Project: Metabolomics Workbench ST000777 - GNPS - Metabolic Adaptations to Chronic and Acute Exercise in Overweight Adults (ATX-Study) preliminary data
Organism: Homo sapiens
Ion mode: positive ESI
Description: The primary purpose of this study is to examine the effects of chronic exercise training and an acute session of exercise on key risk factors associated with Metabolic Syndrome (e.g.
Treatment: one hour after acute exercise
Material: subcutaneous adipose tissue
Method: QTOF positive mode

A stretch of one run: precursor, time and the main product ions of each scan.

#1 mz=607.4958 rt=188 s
BEGIN PEAKS
(323.2271 100.00)
(607.4993 63.87)
(547.1821 6.49)
(547.2465 4.87)
END PEAKS

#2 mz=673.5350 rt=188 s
BEGIN PEAKS
(329.2431 100.00)
(673.5347 61.47)
(367.2803 17.90)
(613.5027 7.39)
(389.2616 4.39)
END PEAKS

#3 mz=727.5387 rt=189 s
BEGIN PEAKS
(667.5184 100.00)
(443.2704 17.93)
(309.2099 15.16)
(727.5380 10.71)
(607.4965 8.11)
(323.2253 7.17)
(383.2522 5.48)
END PEAKS

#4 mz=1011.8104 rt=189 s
BEGIN PEAKS
(667.5183 100.00)
(1011.8104 87.01)
(727.5397 13.11)
(309.2096 7.19)
(653.5004 3.26)
(635.4938 3.16)
(383.2458 2.66)
END PEAKS

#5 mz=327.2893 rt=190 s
BEGIN PEAKS
(327.2904 100.00)
(98.9855 22.77)
(251.0021 14.56)
(174.9936 10.32)
(215.0321 4.98)
(153.0701 4.20)
(268.1520 3.38)
(251.0453 3.04)
(57.0739 2.79)
(310.1737 2.60)
END PEAKS

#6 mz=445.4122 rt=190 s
BEGIN PEAKS
(445.4119 100.00)
(325.2276 26.23)
(385.2530 18.27)
(428.3010 11.79)
(316.2008 10.38)
(311.2151 10.13)
(427.3630 9.19)
(310.2147 7.99)
(385.2941 7.64)
(324.2386 3.50)
END PEAKS

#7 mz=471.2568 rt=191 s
BEGIN PEAKS
(471.2552 100.00)
(328.2898 25.39)
(436.2879 12.34)
(454.2964 9.96)
(413.2830 5.85)
(454.3115 3.07)
(436.2752 3.00)
END PEAKS

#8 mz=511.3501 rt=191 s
BEGIN PEAKS
(511.3506 100.00)
(59.0641 25.15)
END PEAKS

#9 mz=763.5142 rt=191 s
BEGIN PEAKS
(763.5134 100.00)
(727.5378 26.42)
(653.4962 20.65)
(309.2079 18.44)
(383.2427 14.42)
(419.2228 10.58)
(635.5081 8.57)
(635.4858 7.40)
(401.2518 5.99)
(475.2958 5.34)
END PEAKS

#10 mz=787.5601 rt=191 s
BEGIN PEAKS
(443.2576 100.00)
(787.5594 43.70)
(727.5397 17.58)
(309.2110 14.31)
(635.4911 6.47)
(383.2433 5.96)
(653.4826 4.05)
(401.2591 4.04)
(367.2859 3.22)
(667.5008 2.95)
END PEAKS

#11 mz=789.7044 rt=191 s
BEGIN PEAKS
(445.4141 100.00)
(367.2813 77.45)
(444.2668 72.29)
(789.7034 71.73)
(445.2657 49.92)
(753.6354 49.52)
(443.2577 40.86)
(729.5522 17.11)
(729.5250 12.23)
(368.2850 11.62)
END PEAKS

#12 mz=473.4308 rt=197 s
BEGIN PEAKS
(473.4330 100.00)
(88.1132 49.58)
(413.2674 39.81)
(316.1822 13.80)
(428.3059 13.04)
(315.1788 7.91)
(301.1452 3.70)
(133.0834 3.47)
(88.0752 2.64)
(121.0670 2.45)
END PEAKS

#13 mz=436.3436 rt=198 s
BEGIN PEAKS
(391.2848 100.00)
(436.3470 53.56)
(149.0232 28.15)
(271.9697 16.53)
(167.0334 5.18)
END PEAKS

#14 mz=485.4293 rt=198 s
BEGIN PEAKS
(485.4351 100.00)
(100.1122 22.13)
(425.2148 19.19)
(83.0864 7.27)
(365.1383 2.54)
END PEAKS

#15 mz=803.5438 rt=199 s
BEGIN PEAKS
(413.2646 100.00)
(803.5494 34.11)
(301.1388 2.19)
(639.2170 2.12)
END PEAKS

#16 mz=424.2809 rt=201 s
BEGIN PEAKS
(239.1479 100.00)
(407.3304 77.34)
(424.2827 69.09)
(364.2174 32.01)
(84.0811 19.76)
(407.2618 19.33)
(89.0652 15.82)
(88.1142 15.75)
(237.1483 14.76)
(389.2712 14.18)
END PEAKS

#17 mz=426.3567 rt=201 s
BEGIN PEAKS
(100.1144 100.00)
(88.1139 71.73)
(409.3694 23.79)
(391.3438 23.27)
(288.9378 19.99)
(409.3066 19.03)
(366.0324 18.00)
(83.0867 15.01)
(409.1624 14.27)
(217.9670 13.89)
END PEAKS

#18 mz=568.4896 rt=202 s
BEGIN PEAKS
(551.4542 100.00)
(508.2357 20.57)
(88.1127 19.26)
(221.1364 18.08)
(508.2568 13.71)
(427.2496 12.57)
(313.3119 8.07)
(404.2467 3.06)
(88.1217 2.85)
END PEAKS

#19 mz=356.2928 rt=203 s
BEGIN PEAKS
(227.1267 100.00)
(283.1783 29.22)
(311.1660 22.82)
(339.3399 20.43)
(339.2677 16.33)
(165.0882 12.82)
(89.0584 12.21)
(121.0658 10.98)
(311.1793 7.82)
(73.0267 6.32)
END PEAKS

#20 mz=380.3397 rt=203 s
BEGIN PEAKS
(279.0924 100.00)
(102.1263 86.42)
(380.3435 83.39)
(363.3126 59.75)
(149.0243 41.74)
(259.9649 41.35)
(251.0469 40.64)
(225.1654 38.50)
(380.3352 33.34)
(88.1122 32.10)
END PEAKS

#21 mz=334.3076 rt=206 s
BEGIN PEAKS
(334.3057 100.00)
(255.9179 42.01)
(317.2799 31.19)
(128.9545 22.36)
(88.1179 10.27)
END PEAKS

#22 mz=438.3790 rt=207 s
BEGIN PEAKS
(421.2742 100.00)
(438.3758 63.04)
(239.1443 59.42)
(169.0229 46.85)
(403.3692 19.09)
(256.9638 15.23)
(169.9078 12.39)
(113.0005 5.05)
(351.2350 4.46)
(100.1105 3.96)
END PEAKS

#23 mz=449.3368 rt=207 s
BEGIN PEAKS
(449.3370 100.00)
(59.0640 38.13)
(405.0207 1.41)
(388.9805 1.38)
(326.9393 1.26)
(284.9557 1.18)
END PEAKS

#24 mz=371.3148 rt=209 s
BEGIN PEAKS
(309.2790 100.00)
(59.0633 52.45)
(147.0677 18.39)
(310.8910 16.04)
(157.0876 15.20)
(123.0437 10.10)
(250.9253 9.61)
(88.1122 8.54)
(71.0909 7.67)
(121.1046 6.67)
END PEAKS

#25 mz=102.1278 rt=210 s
BEGIN PEAKS
(102.1298 100.00)
(60.0477 26.59)
(60.0836 22.06)
(58.0706 1.73)
(74.0992 0.79)
END PEAKS

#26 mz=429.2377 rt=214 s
BEGIN PEAKS
(429.2420 100.00)
(368.8411 8.75)
(165.0898 7.14)
(300.1469 6.91)
(368.8633 5.47)
(88.1142 5.21)
(308.8803 4.00)
(102.1303 3.60)
(341.0213 3.16)
(278.2192 2.85)
END PEAKS

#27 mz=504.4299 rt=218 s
BEGIN PEAKS
(428.3638 100.00)
(504.4305 75.59)
(446.3758 60.79)
(469.3515 6.96)
(165.0908 4.13)
(261.9651 3.62)
(164.0850 3.40)
(324.2374 2.01)
END PEAKS

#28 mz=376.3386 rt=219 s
BEGIN PEAKS
(359.3184 100.00)
(341.3007 85.97)
(256.9633 69.64)
(255.9700 69.50)
(359.3025 23.52)
(100.1145 18.62)
(297.2834 16.05)
(95.0854 6.05)
END PEAKS

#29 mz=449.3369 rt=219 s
BEGIN PEAKS
(449.3352 100.00)
(59.0634 35.82)
(389.0141 4.33)
END PEAKS

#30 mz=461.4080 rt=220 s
BEGIN PEAKS
(461.4115 100.00)
(388.3234 24.82)
END PEAKS

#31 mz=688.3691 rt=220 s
BEGIN PEAKS
(688.3695 100.00)
(671.3239 70.12)
(551.2871 59.03)
(431.2393 28.10)
(549.2774 9.06)
(431.2181 8.03)
(413.2284 7.86)
(105.0706 1.98)
END PEAKS

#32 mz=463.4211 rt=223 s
BEGIN PEAKS
(463.4236 100.00)
(390.3363 11.41)
(342.0220 10.24)
(88.1132 9.94)
(446.1183 8.14)
(445.3605 5.08)
(445.3829 5.08)
(430.0899 4.99)
(123.1157 4.27)
(324.2858 1.73)
END PEAKS

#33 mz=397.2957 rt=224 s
BEGIN PEAKS
(173.0412 100.00)
(155.0299 71.00)
(338.9669 34.99)
(276.9427 21.09)
(256.9607 10.16)
(88.1158 9.92)
END PEAKS

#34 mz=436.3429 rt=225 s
BEGIN PEAKS
(436.3414 100.00)
(391.2816 53.76)
(149.0232 29.57)
(167.0322 8.83)
(279.1577 8.76)
(419.3298 5.30)
(113.1322 2.83)
(271.9763 1.78)
END PEAKS

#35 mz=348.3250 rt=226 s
BEGIN PEAKS
(331.0000 100.00)
(98.9839 78.66)
(348.3255 77.05)
(253.0058 24.19)
(174.9943 21.26)
(113.0599 20.79)
(254.9893 18.04)
(176.9863 16.76)
(252.9855 13.82)
(255.0004 10.41)
END PEAKS

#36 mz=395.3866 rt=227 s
BEGIN PEAKS
(395.3889 100.00)
(335.1777 93.81)
(151.0332 90.99)
(150.0247 41.85)
(378.2564 33.22)
(274.9315 31.48)
(152.0275 25.75)
(207.1089 24.59)
(102.1277 11.51)
(59.0673 8.75)
END PEAKS

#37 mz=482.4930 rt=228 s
BEGIN PEAKS
(328.2936 100.00)
(465.3837 50.91)
(283.1754 48.88)
(100.1136 36.33)
(88.1136 27.94)
(465.3411 23.49)
(327.2790 15.76)
(89.1168 10.28)
(413.2601 8.86)
(89.0624 8.22)
END PEAKS

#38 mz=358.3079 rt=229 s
BEGIN PEAKS
(358.3057 100.00)
(341.0919 93.55)
(152.0593 5.36)
(265.0623 4.44)
(229.0422 4.13)
(165.0676 3.11)
(341.1278 2.24)
(215.0264 2.22)
END PEAKS

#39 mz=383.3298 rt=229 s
BEGIN PEAKS
(383.3296 100.00)
(323.2236 15.17)
(322.9911 13.89)
(130.9335 6.91)
(216.9565 4.71)
(172.9874 4.67)
(271.1564 4.39)
(324.1797 2.88)
(322.9179 2.87)
(88.1132 2.84)
END PEAKS

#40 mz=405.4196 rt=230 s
BEGIN PEAKS
(405.4206 100.00)
(345.1890 6.90)
(322.2183 4.45)
(237.2385 3.18)
(123.1139 2.29)
(322.1638 1.48)
(279.1527 1.38)
(240.9804 1.28)
(149.0262 1.01)
(84.0845 0.76)
END PEAKS

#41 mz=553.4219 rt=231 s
BEGIN PEAKS
(553.4174 100.00)
(59.0639 16.53)
END PEAKS

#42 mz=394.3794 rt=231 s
BEGIN PEAKS
(149.0235 100.00)
(150.0266 88.85)
(151.0293 64.48)
(394.3775 37.29)
(377.2505 29.84)
(152.0316 24.20)
(100.1146 17.93)
(168.0391 16.60)
(208.1103 14.77)
(311.1796 13.55)
END PEAKS

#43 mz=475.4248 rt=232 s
BEGIN PEAKS
(475.4251 100.00)
(402.3349 13.29)
(258.1854 8.95)
(251.0472 7.56)
(392.2272 6.30)
(363.1636 4.55)
(317.1837 4.25)
(415.2675 3.24)
(58.0719 1.82)
(440.3875 1.67)
END PEAKS

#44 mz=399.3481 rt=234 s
BEGIN PEAKS
(338.9631 100.00)
(256.9642 48.82)
(299.1567 19.38)
(299.1664 9.27)
(356.9812 8.29)
(279.0495 7.73)
(199.0771 7.22)
(339.1442 7.18)
(354.3354 6.42)
(339.1999 6.28)
END PEAKS

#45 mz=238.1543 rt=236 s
BEGIN PEAKS
(238.1570 100.00)
(221.1499 29.64)
(84.0836 19.81)
(88.1157 18.20)
(196.1384 15.52)
(175.0937 15.39)
(165.0839 14.23)
(221.1037 13.17)
(179.1378 8.89)
(112.0528 4.69)
END PEAKS

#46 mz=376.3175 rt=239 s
BEGIN PEAKS
(376.3164 100.00)
(256.9683 42.65)
(255.9596 17.31)
(341.3060 14.27)
(316.0211 5.49)
(98.9788 3.07)
(293.1658 2.65)
(88.1134 2.18)
END PEAKS

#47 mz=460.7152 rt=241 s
BEGIN PEAKS
(425.3619 100.00)
(460.7208 34.69)
(283.2568 27.20)
(102.1313 24.50)
(91.0565 23.13)
END PEAKS

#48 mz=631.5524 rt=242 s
BEGIN PEAKS
(631.5532 100.00)
(102.1297 14.14)
(532.4398 4.39)
END PEAKS

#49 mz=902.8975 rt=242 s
BEGIN PEAKS
(885.3645 100.00)
(886.3681 61.08)
(767.2896 10.39)
(807.3196 7.89)
(689.2412 4.38)
(649.2119 3.35)
(768.2912 3.29)
(808.3243 2.51)
(902.8915 2.18)
END PEAKS

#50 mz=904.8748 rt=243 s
BEGIN PEAKS
(887.3728 100.00)
(888.3751 19.59)
(885.3672 16.08)
(886.3682 8.21)
(769.2901 7.43)
(809.3213 7.15)
(904.8704 5.70)
(768.2897 3.19)
(808.3268 2.43)
(691.2490 2.38)
END PEAKS

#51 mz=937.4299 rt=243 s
BEGIN PEAKS
(885.3649 100.00)
(886.3693 26.25)
(902.3994 20.54)
(937.4332 9.27)
(902.3706 8.39)
(885.4077 6.15)
(909.3661 4.74)
(767.3198 4.19)
(767.2911 4.03)
(807.3198 2.81)
END PEAKS

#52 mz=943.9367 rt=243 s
BEGIN PEAKS
(885.3626 100.00)
(905.3386 59.23)
(886.3674 47.89)
(904.8461 16.29)
(59.0635 15.87)
(767.2816 12.27)
(904.3354 11.60)
(887.3653 7.90)
(943.9279 7.74)
(903.4002 6.85)
END PEAKS

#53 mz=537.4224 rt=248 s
BEGIN PEAKS
(537.4229 100.00)
(59.0640 13.98)
(282.0538 3.75)
(504.2374 2.97)
(281.0513 2.22)
(326.9674 1.20)
(433.3137 0.69)
END PEAKS

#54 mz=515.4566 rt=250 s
BEGIN PEAKS
(515.4595 100.00)
(357.2724 11.05)
(335.2765 10.49)
(399.9902 6.21)
(413.2683 4.85)
(457.0735 4.59)
(455.3977 3.06)
(123.1164 2.65)
(442.3697 2.51)
(125.1060 2.14)
END PEAKS

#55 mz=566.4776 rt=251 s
BEGIN PEAKS
(566.4788 100.00)
(88.1135 33.89)
(479.3719 5.52)
(362.2658 3.24)
(283.2033 2.76)
(369.3516 2.48)
(486.3476 2.33)
(361.2447 2.23)
(506.2533 2.11)
(133.1014 1.90)
END PEAKS

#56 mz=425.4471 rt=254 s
BEGIN PEAKS
(88.1130 100.00)
(425.4463 95.14)
(239.1517 46.65)
(408.3440 41.83)
(240.1540 41.26)
(338.2070 40.25)
(407.2235 27.45)
(59.0625 25.92)
(172.9801 22.57)
(304.9861 21.70)
END PEAKS

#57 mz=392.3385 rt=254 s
BEGIN PEAKS
(149.0237 100.00)
(150.0266 49.37)
(167.0345 10.64)
(168.0379 6.84)
(280.1644 6.80)
(392.3436 3.78)
(71.0864 2.96)
(121.0282 2.34)
(57.0749 2.19)
(279.1628 2.12)
END PEAKS

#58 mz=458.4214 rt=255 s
BEGIN PEAKS
(398.2866 100.00)
(88.1112 52.48)
(423.3518 47.61)
(88.1184 32.57)
(333.1511 31.68)
(346.9408 21.54)
END PEAKS

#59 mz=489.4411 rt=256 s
BEGIN PEAKS
(489.4433 100.00)
(317.1074 23.34)
(472.3256 17.31)
(416.3518 15.73)
(204.9798 9.86)
(360.2107 6.61)
(359.2196 4.71)
(123.1152 3.68)
(429.0848 3.09)
(416.3790 2.03)
END PEAKS

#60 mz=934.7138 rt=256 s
BEGIN PEAKS
(934.7194 100.00)
(307.2637 23.34)
(619.4426 23.19)
(917.6857 22.22)
(899.6840 11.92)
(469.3513 1.58)
(263.2396 0.89)
(133.0826 0.58)
END PEAKS

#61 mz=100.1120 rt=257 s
BEGIN PEAKS
(100.1139 100.00)
(55.0578 97.85)
(83.0877 78.47)
(53.0425 9.12)
(58.0754 4.93)
END PEAKS

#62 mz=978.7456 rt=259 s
BEGIN PEAKS
(978.7364 100.00)
(588.3904 24.84)
(307.2638 24.55)
(587.3827 23.55)
(961.7187 18.91)
(663.4599 15.59)
(663.4884 10.55)
(943.6841 9.36)
(943.7167 8.34)
(855.6444 5.57)
END PEAKS

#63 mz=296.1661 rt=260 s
BEGIN PEAKS
(279.1438 100.00)
(149.0244 55.84)
(166.0126 39.62)
(268.1679 21.79)
(87.0462 21.71)
(184.0180 21.43)
(251.1870 21.09)
(204.1024 19.01)
(177.1201 13.27)
(163.9260 12.77)
END PEAKS

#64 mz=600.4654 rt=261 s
BEGIN PEAKS
(600.4637 100.00)
(415.2508 27.71)
(133.0846 4.75)
(405.3512 3.32)
(89.0613 2.72)
(133.0958 1.19)
(583.4453 1.00)
(450.2462 0.87)
(371.2070 0.79)
END PEAKS

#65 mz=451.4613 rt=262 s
BEGIN PEAKS
(59.0625 100.00)
(102.1255 99.64)
(391.2657 55.72)
(127.0828 31.78)
(88.1089 26.45)
(88.1169 26.45)
(60.0629 14.56)
(60.0831 7.28)
END PEAKS

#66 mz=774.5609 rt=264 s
BEGIN PEAKS
(756.5518 100.00)
(774.5567 79.74)
(184.0723 31.62)
(436.3097 4.02)
END PEAKS

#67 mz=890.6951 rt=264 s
BEGIN PEAKS
(890.6913 100.00)
(307.2655 43.43)
(575.4135 41.16)
(873.6644 23.84)
(855.6605 15.22)
(873.6358 12.57)
(469.3551 8.26)
(425.3139 4.53)
(855.6357 2.57)
(855.6866 2.57)
END PEAKS

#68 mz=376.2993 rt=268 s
BEGIN PEAKS
(376.2940 100.00)
(316.0167 11.25)
(256.9672 5.07)
(255.9615 4.69)
(374.2797 3.63)
(359.3172 2.67)
(256.9538 2.63)
(359.3052 1.78)
(271.9780 0.77)
END PEAKS

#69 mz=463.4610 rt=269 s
BEGIN PEAKS
(463.4618 100.00)
(428.2523 15.81)
(445.3746 8.61)
(364.3545 7.13)
(390.3757 4.24)
(100.1121 2.66)
(446.1100 2.54)
(446.1339 2.54)
(88.1159 2.50)
(376.2685 2.33)
END PEAKS

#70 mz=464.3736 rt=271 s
BEGIN PEAKS
(74.0988 100.00)
(429.2321 87.23)
(464.3765 83.46)
(171.1352 55.08)
(404.3730 40.63)
(88.1142 18.96)
(181.0002 13.60)
END PEAKS

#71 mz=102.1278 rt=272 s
BEGIN PEAKS
(102.1299 100.00)
(60.0474 25.39)
(60.0839 22.40)
(58.0683 0.85)
(57.0751 0.73)
END PEAKS

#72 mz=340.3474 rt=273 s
BEGIN PEAKS
(340.3511 100.00)
(211.0954 41.72)
(323.3322 21.91)
(57.0705 11.72)
(102.1263 7.84)
(73.0307 6.15)
(113.1355 5.89)
(323.3167 3.98)
(305.3135 3.87)
(235.1123 3.40)
END PEAKS

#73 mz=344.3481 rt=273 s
BEGIN PEAKS
(327.0793 100.00)
(327.0081 55.08)
(344.3510 50.68)
(327.2020 44.41)
(98.9862 22.67)
(250.9997 17.21)
(174.9922 16.27)
(215.0237 10.29)
(89.0607 6.87)
(152.0620 5.83)
END PEAKS

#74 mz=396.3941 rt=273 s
BEGIN PEAKS
(396.3931 100.00)
(59.0622 19.82)
(88.1117 14.34)
(59.0734 4.41)
END PEAKS

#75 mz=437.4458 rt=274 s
BEGIN PEAKS
(392.2863 100.00)
(149.0216 46.55)
(100.1153 37.64)
(377.2979 34.34)
(150.0268 30.00)
(420.3126 21.74)
(392.3076 21.01)
(377.1977 20.60)
(88.1131 16.60)
(84.0810 6.48)
END PEAKS

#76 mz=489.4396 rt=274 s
BEGIN PEAKS
(489.4423 100.00)
(416.3589 15.71)
(350.3150 3.84)
(123.1159 2.59)
(472.3458 2.54)
(388.3549 1.84)
(472.3566 1.52)
(471.3418 1.52)
(204.9747 1.34)
(166.0792 1.20)
END PEAKS

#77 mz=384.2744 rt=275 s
BEGIN PEAKS
(384.2760 100.00)
(255.1225 37.04)
(227.1235 11.76)
(348.3191 7.55)
(165.0905 4.55)
(73.0282 3.89)
(57.0737 2.29)
(57.0811 2.29)
(227.1341 1.52)
(113.1345 1.08)
END PEAKS

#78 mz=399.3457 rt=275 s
BEGIN PEAKS
(256.9643 100.00)
(399.3406 91.85)
(338.9651 88.38)
(299.1601 31.08)
(199.0720 30.42)
(339.0083 19.85)
(179.0684 9.62)
(180.9801 4.83)
(59.0644 2.76)
END PEAKS

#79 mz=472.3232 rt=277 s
BEGIN PEAKS
(472.3285 100.00)
(315.1740 23.55)
(165.0882 8.45)
(209.1212 4.07)
(427.3010 2.91)
(413.2650 2.86)
(88.1167 2.64)
(147.0829 2.56)
(307.9449 2.47)
(121.0637 2.33)
END PEAKS

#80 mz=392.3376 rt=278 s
BEGIN PEAKS
(149.0236 100.00)
(150.0267 55.47)
(167.0337 11.30)
(168.0398 6.58)
(280.1627 6.38)
(392.3366 4.39)
(71.0886 3.39)
(279.1566 3.30)
(57.0732 2.17)
(271.9457 2.02)
END PEAKS

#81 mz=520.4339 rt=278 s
BEGIN PEAKS
(520.4316 100.00)
(102.1262 41.12)
(129.0482 28.45)
(129.1003 7.12)
END PEAKS

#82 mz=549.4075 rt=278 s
BEGIN PEAKS
(549.4099 100.00)
(489.2519 83.94)
(317.1037 72.75)
(429.3286 16.13)
(377.1355 15.11)
(441.3241 12.26)
(212.1613 11.33)
(133.1040 11.22)
(489.2796 8.61)
(204.9784 8.36)
END PEAKS

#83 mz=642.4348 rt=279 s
BEGIN PEAKS
(505.3541 100.00)
(642.4407 59.72)
(385.2933 45.63)
(625.4041 38.92)
(487.3274 32.50)
(625.4337 20.25)
(505.3917 13.24)
(367.2825 8.47)
(625.3749 7.36)
(105.0676 4.53)
END PEAKS

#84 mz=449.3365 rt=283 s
BEGIN PEAKS
(449.3360 100.00)
(59.0634 19.32)
(344.9651 3.29)
(350.3428 2.21)
END PEAKS

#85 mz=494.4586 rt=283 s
BEGIN PEAKS
(102.1290 100.00)
(407.3564 99.81)
(494.4519 95.45)
(103.1330 68.68)
(88.1130 64.19)
(103.1408 14.78)
END PEAKS

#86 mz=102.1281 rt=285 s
BEGIN PEAKS
(102.1296 100.00)
(60.0476 30.81)
(60.0839 24.72)
(58.0686 1.06)
(74.0971 0.83)
END PEAKS

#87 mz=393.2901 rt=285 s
BEGIN PEAKS
(150.0278 100.00)
(149.0217 79.79)
(151.0279 43.43)
(272.9566 19.47)
(376.2673 19.04)
(167.0324 15.23)
(332.9811 10.75)
(168.0300 7.64)
(58.0738 6.73)
(272.9366 6.49)
END PEAKS

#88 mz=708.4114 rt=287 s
BEGIN PEAKS
(708.4161 100.00)
(503.4577 16.39)
(88.1140 13.71)
(317.2018 4.88)
(517.4801 4.15)
END PEAKS

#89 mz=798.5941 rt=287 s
BEGIN PEAKS
(391.2850 100.00)
(149.0225 21.61)
(798.5974 14.18)
(279.1578 8.30)
(167.0342 4.85)
(408.3083 4.51)
(261.1494 3.44)
(780.5031 3.40)
(657.4898 2.34)
(113.1288 2.26)
END PEAKS

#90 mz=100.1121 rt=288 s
BEGIN PEAKS
(55.0568 100.00)
(100.1144 91.31)
(83.0879 71.97)
(58.0671 15.05)
(53.0411 4.39)
END PEAKS

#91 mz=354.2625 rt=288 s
BEGIN PEAKS
(354.2646 100.00)
(88.1166 29.57)
(252.1766 25.00)
(207.0995 22.66)
(163.0785 10.05)
(103.0796 7.99)
(117.0226 4.26)
END PEAKS

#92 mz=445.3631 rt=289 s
BEGIN PEAKS
(428.3051 100.00)
(316.1838 94.50)
(428.3701 39.99)
(315.1874 34.32)
(280.9597 32.38)
END PEAKS

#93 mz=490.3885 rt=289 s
BEGIN PEAKS
(490.3933 100.00)
(100.1147 37.82)
(55.0559 2.64)
(473.3428 2.58)
(391.2748 2.34)
(149.0175 1.45)
(83.0867 1.04)
END PEAKS

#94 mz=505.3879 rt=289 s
BEGIN PEAKS
(432.3773 100.00)
(505.3857 32.42)
(123.1178 21.02)
(366.3372 19.12)
(431.3695 14.97)
(445.3720 9.13)
(404.3917 8.70)
(137.0670 6.75)
(124.1163 4.82)
END PEAKS

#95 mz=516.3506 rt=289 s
BEGIN PEAKS
(516.3519 100.00)
(123.1169 4.61)
(443.3770 3.88)
(443.3577 1.94)
(377.3261 1.79)
END PEAKS

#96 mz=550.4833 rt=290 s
BEGIN PEAKS
(550.4844 100.00)
(88.1126 40.01)
(490.2612 16.39)
(317.1097 15.08)
(132.1415 12.16)
(490.2841 4.68)
(85.1016 1.95)
END PEAKS

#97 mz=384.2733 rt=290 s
BEGIN PEAKS
(384.2758 100.00)
(227.1267 16.58)
(255.1198 12.16)
(255.1335 8.11)
(73.0381 4.34)
(323.9890 3.05)
END PEAKS

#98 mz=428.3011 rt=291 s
BEGIN PEAKS
(428.3005 100.00)
(271.1552 25.83)
(102.1287 18.13)
(299.1455 15.72)
(88.1142 12.16)
(165.0876 9.28)
(121.0685 5.48)
(307.9065 3.93)
(263.9810 3.64)
(233.1841 3.42)
END PEAKS

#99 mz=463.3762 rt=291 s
BEGIN PEAKS
(463.3800 100.00)
(445.3610 24.76)
(403.3560 18.85)
(342.0251 15.62)
(430.0801 14.60)
(403.0428 11.30)
(88.1109 9.25)
(255.0490 8.99)
(428.3651 8.74)
(340.9864 2.60)
END PEAKS

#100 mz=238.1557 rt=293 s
BEGIN PEAKS
(238.1574 100.00)
(175.0973 24.50)
(138.0957 9.33)
(88.1080 7.45)
(196.1456 7.41)
(221.0941 3.93)
(196.1070 3.70)
(165.0860 3.40)
(88.1173 2.48)
END PEAKS

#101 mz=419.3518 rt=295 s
BEGIN PEAKS
(149.0237 100.00)
(275.1652 39.38)
(419.3489 25.71)
(71.0866 19.41)
(127.1476 14.97)
(85.1044 12.99)
(57.0725 8.51)
(153.0515 7.67)
(293.1829 5.79)
(167.0348 2.91)
END PEAKS

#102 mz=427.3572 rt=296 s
BEGIN PEAKS
(427.3535 100.00)
(165.0914 38.45)
(410.3369 27.76)
(177.0933 20.84)
(88.1113 10.63)
(371.3003 7.54)
(205.1195 5.61)
(315.1781 3.48)
(189.0173 2.69)
(121.0661 2.15)
END PEAKS

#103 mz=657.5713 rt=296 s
BEGIN PEAKS
(657.5696 100.00)
(558.4678 39.77)
(558.4413 8.33)
(384.2551 1.42)
END PEAKS

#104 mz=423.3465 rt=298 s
BEGIN PEAKS
(423.3496 100.00)
(165.0896 55.37)
(214.9921 32.01)
(340.1967 28.42)
(205.1226 18.38)
(151.0742 17.36)
(193.1173 14.27)
(179.1004 13.75)
(167.1079 13.28)
(177.0899 13.18)
END PEAKS

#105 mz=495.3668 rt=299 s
BEGIN PEAKS
(413.2689 100.00)
(419.3594 31.57)
(301.1393 11.89)
(153.0607 4.24)
END PEAKS

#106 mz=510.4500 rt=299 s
BEGIN PEAKS
(88.1115 100.00)
(184.0691 68.98)
END PEAKS

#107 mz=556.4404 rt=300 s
BEGIN PEAKS
(556.4478 100.00)
(371.2287 48.49)
(539.4564 13.16)
(414.2682 4.15)
(539.4138 3.16)
(89.0599 3.00)
(177.1160 2.71)
(539.3925 1.58)
END PEAKS

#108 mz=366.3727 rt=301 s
BEGIN PEAKS
(366.3729 100.00)
(279.0936 60.45)
(284.2966 40.06)
(88.1136 25.20)
(201.0479 10.19)
(324.1937 3.40)
(349.2919 2.83)
(223.1211 2.82)
(100.1184 2.27)
(283.1843 1.91)
END PEAKS

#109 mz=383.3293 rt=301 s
BEGIN PEAKS
(383.3312 100.00)
(323.2351 10.70)
(339.0051 8.22)
(130.9377 7.95)
(365.3469 7.11)
(263.1275 4.82)
(322.9941 4.46)
(366.1958 4.27)
(89.1178 4.21)
(180.9735 4.00)
END PEAKS

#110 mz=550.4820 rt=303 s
BEGIN PEAKS
(550.4897 100.00)
(490.2555 62.89)
(318.1107 33.79)
(490.1884 16.77)
(88.1126 13.78)
(317.0984 11.80)
(221.0835 11.27)
(443.1450 7.98)
(509.3258 4.28)
(490.2353 4.19)
END PEAKS

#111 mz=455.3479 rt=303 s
BEGIN PEAKS
(455.3451 100.00)
(414.2728 32.96)
(397.3145 10.76)
(88.1163 9.81)
END PEAKS

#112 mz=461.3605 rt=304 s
BEGIN PEAKS
(419.3545 100.00)
(429.3652 27.36)
(153.0591 16.83)
(149.1049 13.68)
(433.3916 13.33)
(340.9933 11.83)
(177.0843 7.45)
(183.0674 6.50)
(165.0946 4.11)
(155.0739 3.99)
END PEAKS

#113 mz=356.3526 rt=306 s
BEGIN PEAKS
(356.3545 100.00)
(227.1281 81.88)
(283.1729 47.22)
(283.2624 36.18)
(133.0842 18.44)
(165.0915 14.09)
(121.0641 13.29)
(311.1674 12.83)
(73.0286 9.12)
(311.1847 7.53)
END PEAKS

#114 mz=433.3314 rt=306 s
BEGIN PEAKS
(141.1637 100.00)
(149.0252 61.65)
(85.1068 15.53)
END PEAKS

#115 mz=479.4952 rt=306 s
BEGIN PEAKS
(88.1131 100.00)
(479.4935 41.36)
(89.1155 26.20)
(462.4793 3.16)
(88.0783 2.76)
(462.4505 2.37)
(419.3511 2.26)
(413.2663 2.24)
(392.2729 2.18)
END PEAKS

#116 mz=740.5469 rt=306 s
BEGIN PEAKS
(88.1122 100.00)
(502.2942 33.22)
END PEAKS

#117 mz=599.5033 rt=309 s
BEGIN PEAKS
(599.5038 100.00)
(313.2756 14.88)
(413.2783 1.80)
(131.0868 1.01)
END PEAKS

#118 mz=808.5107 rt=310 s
BEGIN PEAKS
(623.5010 100.00)
(808.5179 34.62)
END PEAKS
